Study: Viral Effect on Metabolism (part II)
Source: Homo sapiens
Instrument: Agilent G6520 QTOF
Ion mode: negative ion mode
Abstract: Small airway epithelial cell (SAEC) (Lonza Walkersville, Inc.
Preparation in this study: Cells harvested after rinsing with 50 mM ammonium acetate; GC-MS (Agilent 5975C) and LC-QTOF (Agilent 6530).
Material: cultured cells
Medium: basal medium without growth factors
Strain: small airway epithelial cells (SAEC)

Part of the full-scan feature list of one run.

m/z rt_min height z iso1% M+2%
441.030 10.57 1.3e3 - - -
658.965 10.57 1.2e3 - - -
178.053 10.57 1.2e3 - - -
516.061 10.59 3.0e3 - - -
553.004 10.59 2.8e3 - - -
881.024 10.59 1.5e3 - - -
616.957 10.59 1.2e3 - - -
682.931 10.61 2.3e3 - - -
598.951 10.61 1.6e3 - - -
258.053 10.61 1.4e3 - - -
421.007 10.61 1.3e3 - - -
722.923 10.61 1.1e3 - - -
660.949 10.62 2.2e3 - - -
527.148 10.62 2.1e3 - - -
272.012 10.62 2.1e3 - - -
469.020 10.62 1.9e3 - - -
592.988 10.62 1.8e3 - - -
574.986 10.62 1.8e3 - - -
644.009 10.62 1.7e3 - - -
472.004 10.62 1.4e3 - - -
647.350 10.62 1.3e3 - - -
286.099 10.62 1.3e3 - - -
754.434 10.62 1.2e3 - - -
605.997 10.62 1.2e3 - - -
788.896 10.62 1.2e3 - - -
728.420 10.62 1.1e3 - - -
532.977 10.64 2.7e3 - - -
354.014 10.64 2.3e3 - - -
301.048 10.64 1.9e3 - - -
401.936 10.64 1.8e3 - - -
211.057 10.64 1.5e3 - - -
419.987 10.64 1.4e3 - - -
275.053 10.64 1.4e3 - - -
614.975 10.64 1.3e3 - - -
315.041 10.64 1.2e3 - - -
323.020 10.64 1.1e3 - - -
292.041 10.66 2.3e3 - - -
337.984 10.66 2.2e3 - - -
580.347 10.66 2.0e3 - - -
492.898 10.66 1.1e3 - - -
